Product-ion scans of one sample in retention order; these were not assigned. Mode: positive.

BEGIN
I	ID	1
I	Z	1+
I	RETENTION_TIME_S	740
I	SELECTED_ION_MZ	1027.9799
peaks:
81.070;41|111.118;74|145.096;50|193.195;86
233.227;73|259.242;120|285.259;39|287.276;39
355.334;81|369.345;76|369.416;42|483.488;36
681.687;75|695.703;490|696.698;53|707.699;63
739.692;237|775.772;89|815.782;53|983.986;999
985.003;134|1027.985;523
END

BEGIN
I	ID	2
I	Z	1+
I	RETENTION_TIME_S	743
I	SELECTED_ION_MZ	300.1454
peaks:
44.903;24|71.083;67|79.054;46|81.934;32
91.058;38|101.964;26|102.992;31|106.066;999
149.088;36|150.039;150|165.208;54|219.944;27
236.085;26|248.790;36|251.890;26|256.726;25
259.251;24|272.038;27|282.128;97|282.175;34
END

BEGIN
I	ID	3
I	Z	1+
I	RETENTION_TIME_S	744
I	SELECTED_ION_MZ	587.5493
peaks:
41.031;124|44.921;32|112.142;25|173.001;26
192.045;27|219.850;26|232.916;24|244.930;25
311.875;24|317.971;24|323.164;25|336.266;29
352.841;27|361.188;29|388.088;32|398.108;24
429.310;45|510.062;25|527.105;30|544.615;24
550.475;24|587.550;999
END

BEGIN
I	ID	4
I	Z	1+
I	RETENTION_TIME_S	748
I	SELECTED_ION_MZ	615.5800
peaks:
133.060;21|133.088;143|146.059;24|216.923;175
216.978;31|226.948;61|239.060;23|244.797;24
267.154;23|274.885;64|356.997;23|365.901;22
367.216;30|367.278;21|414.398;23|419.147;21
473.870;23|525.695;23|526.925;21|550.498;48
557.005;86|615.583;999
END

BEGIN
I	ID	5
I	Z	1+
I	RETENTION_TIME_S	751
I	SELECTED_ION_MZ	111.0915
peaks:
41.936;100|54.032;114|56.049;710|56.076;196
70.066;460|70.091;137|81.046;644|95.056;133
96.067;999|106.900;82|111.088;589
END

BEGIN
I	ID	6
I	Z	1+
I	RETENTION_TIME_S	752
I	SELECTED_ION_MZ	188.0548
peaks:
66.961;114|79.967;57|83.009;67|92.054;60
93.056;999|93.094;143|106.068;696|106.109;153
171.877;58|173.101;274
END

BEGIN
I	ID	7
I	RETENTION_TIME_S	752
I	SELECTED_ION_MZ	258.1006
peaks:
81.966;149|93.058;375|93.076;256|103.081;167
106.067;754|109.062;190|159.023;267|168.047;999
168.130;175|196.924;165|240.091;478|243.070;144
END

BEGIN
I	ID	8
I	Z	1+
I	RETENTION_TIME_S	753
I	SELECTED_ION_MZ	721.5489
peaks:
41.038;225|54.075;154|59.060;999|76.871;175
148.148;154|184.123;151|191.105;408|235.757;204
310.006;249|331.823;154|342.198;201|397.108;230
397.284;317|397.475;252|401.210;270|502.269;153
530.836;192|556.936;317|603.342;153|672.860;154
695.819;235|708.956;153
END

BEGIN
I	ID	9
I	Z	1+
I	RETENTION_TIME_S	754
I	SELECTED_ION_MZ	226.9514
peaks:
68.079;121|90.976;999|106.062;394|115.136;164
164.959;121|181.235;176|187.118;111|198.081;427
223.047;152
END

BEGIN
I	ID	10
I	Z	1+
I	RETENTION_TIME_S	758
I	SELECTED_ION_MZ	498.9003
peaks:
41.970;71|55.962;67|114.132;75|121.984;77
143.019;76|158.962;999|160.160;74|225.157;358
226.898;71|226.954;604|284.685;72|303.003;71
309.355;87|313.321;194|361.050;135|385.268;97
402.693;72|416.934;266|425.367;73|429.220;73
436.420;67|466.301;120
END

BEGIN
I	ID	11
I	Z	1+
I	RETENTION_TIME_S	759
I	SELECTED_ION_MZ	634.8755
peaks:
71.997;68|90.974;125|99.045;71|118.970;57
140.166;94|226.953;999|240.214;63|250.217;57
252.912;57|263.806;67|316.150;63|362.931;285
362.980;95|403.802;153|412.822;53|416.658;53
423.190;62|486.143;77|499.230;53|554.107;63
607.336;74|612.547;54
END

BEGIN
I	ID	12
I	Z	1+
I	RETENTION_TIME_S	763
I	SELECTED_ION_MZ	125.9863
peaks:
40.971;999|41.008;104|50.027;95|61.013;128
70.997;94|84.961;368|84.995;146|91.116;114
96.072;86|108.933;428
END

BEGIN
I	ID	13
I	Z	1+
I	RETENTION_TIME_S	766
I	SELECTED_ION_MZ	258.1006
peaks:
81.069;99|93.052;327|106.063;999|106.112;51
122.009;50|146.842;76|146.962;51|154.972;55
186.056;212|232.240;63
END

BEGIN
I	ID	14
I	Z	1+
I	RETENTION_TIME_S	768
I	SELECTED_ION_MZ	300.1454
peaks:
59.060;282|87.066;101|93.065;91|106.069;999
106.112;97|106.130;77|151.085;65|181.953;41
194.081;49|205.116;53|216.076;37|276.808;61
300.143;620
END

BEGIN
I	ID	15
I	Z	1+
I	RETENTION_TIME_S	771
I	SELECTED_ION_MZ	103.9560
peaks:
40.806;999|41.617;656|56.059;870|61.954;761
71.675;990|71.691;661|82.396;527|91.931;911
99.525;510
END

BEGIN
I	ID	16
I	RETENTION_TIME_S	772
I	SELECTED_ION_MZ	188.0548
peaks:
78.036;138|83.086;703|83.113;114|95.066;394
106.066;999|136.864;98|144.004;82|170.854;99
173.863;158
END

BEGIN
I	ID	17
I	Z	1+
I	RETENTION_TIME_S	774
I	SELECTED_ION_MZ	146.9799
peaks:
42.853;116|64.129;118|64.929;999|81.930;116
98.634;117|113.521;128|139.811;235|141.656;176
141.683;128
END

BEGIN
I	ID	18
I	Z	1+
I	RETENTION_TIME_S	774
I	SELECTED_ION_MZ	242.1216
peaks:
77.024;75|79.110;69|93.057;387|97.859;70
106.065;999|150.032;369|153.915;75|167.998;82
178.030;63|178.061;75|242.118;331
END

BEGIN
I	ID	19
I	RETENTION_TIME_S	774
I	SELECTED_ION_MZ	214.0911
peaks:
46.908;40|84.958;386|106.062;999|106.131;52
156.046;69|156.127;36
END

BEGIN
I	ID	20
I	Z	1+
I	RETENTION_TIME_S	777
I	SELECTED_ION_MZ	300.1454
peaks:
43.944;66|45.033;110|45.054;46|93.059;188
106.065;343|108.079;100|108.122;41|121.104;50
129.004;38|147.011;45|214.874;39|270.094;47
282.128;182|282.157;107|300.144;999
END

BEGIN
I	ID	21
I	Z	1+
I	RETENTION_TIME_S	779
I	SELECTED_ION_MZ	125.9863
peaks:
40.972;260|59.865;55|81.529;51|84.961;999
85.091;142|85.211;72|101.507;61|113.803;83
116.732;72
END

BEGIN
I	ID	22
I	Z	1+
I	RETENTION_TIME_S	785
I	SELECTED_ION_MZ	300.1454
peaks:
73.977;43|81.029;76|87.064;91|89.056;340
102.007;100|106.064;999|144.980;35|164.105;37
174.849;44|208.052;49|236.118;49|300.141;628
END

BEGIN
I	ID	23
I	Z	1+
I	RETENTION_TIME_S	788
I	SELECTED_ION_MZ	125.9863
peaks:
40.971;505|43.019;193|64.088;126|81.053;120
84.959;999
END

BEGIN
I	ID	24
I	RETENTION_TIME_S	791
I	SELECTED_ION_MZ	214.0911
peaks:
53.039;999|61.088;95|71.103;80|104.949;119
106.077;476|138.968;80|178.832;105|187.105;303
196.078;95|203.113;65
END

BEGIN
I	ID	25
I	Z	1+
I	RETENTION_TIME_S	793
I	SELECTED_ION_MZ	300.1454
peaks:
80.047;50|82.920;50|89.064;84|94.066;47
95.093;98|106.066;999|106.120;60|130.843;51
131.053;46|168.125;58|201.048;42|221.807;40
244.129;39|281.318;42|282.138;42|300.148;146
END

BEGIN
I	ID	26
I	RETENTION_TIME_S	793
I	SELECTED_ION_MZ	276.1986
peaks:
54.988;122|56.046;870|56.070;267|95.864;122
115.094;999|119.926;292|128.840;178|143.097;388
171.125;386|205.086;607|216.084;139|218.029;138
222.113;148|236.983;195|243.850;165|251.206;327
259.013;120|273.747;366
END

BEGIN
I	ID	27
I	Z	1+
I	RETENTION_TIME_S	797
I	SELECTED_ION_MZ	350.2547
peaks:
79.075;117|87.061;253|110.869;191|110.959;105
115.095;407|143.085;557|158.163;170|161.124;106
164.053;106|171.134;999|171.199;171|189.966;116
205.882;295|241.238;180|282.242;265|289.069;227
342.049;97
END

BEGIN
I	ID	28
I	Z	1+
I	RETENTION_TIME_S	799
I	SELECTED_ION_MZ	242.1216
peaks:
58.066;117|92.052;319|95.086;301|106.063;999
106.093;185|152.065;249|156.168;68|178.063;591
186.054;508|186.099;95|242.120;326
END

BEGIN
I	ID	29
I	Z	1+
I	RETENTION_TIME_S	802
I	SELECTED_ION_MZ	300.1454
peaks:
45.038;61|45.066;39|106.065;701|121.007;135
121.072;43|145.171;42|146.948;36|169.025;51
174.128;43|208.056;99|208.097;54|211.057;43
224.060;110|252.082;145|300.147;999
END

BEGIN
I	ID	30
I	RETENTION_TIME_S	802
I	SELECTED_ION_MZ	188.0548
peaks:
62.927;125|93.059;999|105.037;130|106.065;466
106.101;109|129.886;75|132.935;84|146.976;432
147.004;158|167.173;84|169.056;151|170.045;92
173.086;134
END

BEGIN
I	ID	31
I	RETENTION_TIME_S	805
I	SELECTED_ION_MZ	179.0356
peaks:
58.063;412|95.033;68|103.863;105|108.067;68
108.935;75|120.983;999|121.084;106|131.995;90
END

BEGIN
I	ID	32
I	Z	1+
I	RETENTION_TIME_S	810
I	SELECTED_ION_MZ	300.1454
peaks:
72.041;89|75.934;35|80.044;169|80.066;63
93.055;121|106.067;999|106.133;60|143.976;44
163.811;35|168.062;51|189.152;85|199.128;264
221.117;39|236.796;33|260.753;47|292.065;39
293.788;33|300.148;597
END

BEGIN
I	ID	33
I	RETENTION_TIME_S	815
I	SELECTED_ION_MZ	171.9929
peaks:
66.985;86|128.025;99|130.966;999|130.995;298
131.113;86|137.142;557|156.949;103
END

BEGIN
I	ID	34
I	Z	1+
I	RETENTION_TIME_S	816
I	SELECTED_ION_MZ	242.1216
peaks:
106.064;999|106.878;121|106.910;38|128.896;62
128.926;43|137.168;47|214.084;75
END

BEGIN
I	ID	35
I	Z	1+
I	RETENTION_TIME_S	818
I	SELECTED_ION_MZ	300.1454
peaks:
67.050;293|84.091;265|87.088;215|97.020;262
106.066;999|140.913;219|147.028;500|196.787;322
208.097;316|216.990;394|230.067;217|236.092;289
264.143;262|282.140;374
END

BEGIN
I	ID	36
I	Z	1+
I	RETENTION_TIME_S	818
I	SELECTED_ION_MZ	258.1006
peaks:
57.891;239|93.056;999|93.095;153|106.060;289
156.988;87|168.043;283|179.852;87|190.838;120
194.978;163|216.103;163|230.059;87|251.189;185
END

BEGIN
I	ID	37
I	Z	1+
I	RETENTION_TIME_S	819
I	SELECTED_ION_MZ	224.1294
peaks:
81.954;89|91.051;999|93.072;768|93.108;180
97.950;295|97.979;166|103.905;83|158.801;112
170.884;111|182.974;302|188.220;86|193.917;82
END

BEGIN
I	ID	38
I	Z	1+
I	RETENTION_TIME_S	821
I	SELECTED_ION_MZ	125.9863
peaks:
40.970;999|41.001;91|45.885;80|49.298;107
82.515;78|111.911;74|121.584;67|123.632;74
END

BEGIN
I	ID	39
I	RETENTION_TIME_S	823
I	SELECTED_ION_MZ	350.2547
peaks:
75.081;402|87.068;999|102.930;442|113.093;406
122.950;403|143.088;724|143.122;497|187.229;401
227.208;531|227.244;361|231.883;407|256.142;513
295.355;348
END

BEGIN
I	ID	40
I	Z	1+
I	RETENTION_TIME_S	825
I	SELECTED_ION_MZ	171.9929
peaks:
62.931;454|70.992;87|103.952;79|104.002;93
130.966;999|131.003;285
END

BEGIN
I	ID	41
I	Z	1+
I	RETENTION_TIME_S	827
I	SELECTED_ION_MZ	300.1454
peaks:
41.940;73|60.946;100|89.056;79|106.065;850
141.157;85|158.060;284|187.157;91|208.063;92
211.834;55|213.156;81|215.133;130|242.135;127
253.851;57|279.145;61|300.149;999
END

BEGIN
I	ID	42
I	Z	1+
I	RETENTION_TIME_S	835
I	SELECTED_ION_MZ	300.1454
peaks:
45.037;91|64.069;78|74.056;73|87.074;123
89.059;341|89.077;98|106.066;770|106.093;384
134.042;166|180.870;156|208.052;125|208.109;73
257.133;207|271.714;195|281.029;67|282.138;410
289.185;67|300.147;999
END

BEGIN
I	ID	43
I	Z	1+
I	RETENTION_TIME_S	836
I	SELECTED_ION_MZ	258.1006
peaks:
51.043;35|52.930;40|65.021;48|88.125;37
91.053;118|93.059;90|106.066;999|108.076;309
108.116;37|113.839;37|187.082;81|194.922;35
197.819;34|222.083;97|223.116;34|242.024;51
258.098;472
END

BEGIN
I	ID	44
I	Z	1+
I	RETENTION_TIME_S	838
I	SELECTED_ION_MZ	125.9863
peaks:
40.970;999|40.993;135|41.038;148|41.063;62
56.051;343|84.006;154|84.026;63|84.957;198
END

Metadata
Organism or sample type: Canis lupus familiaris
Material: ileum contents (pooled)
Method: LC-QTOF CSH column, positive mode, MS/MS
Title: Metabolomics Workbench ST000328 - GNPS - Primary metabolites at different points along dog gastrointestinal tract (CSH chromatography)
Repository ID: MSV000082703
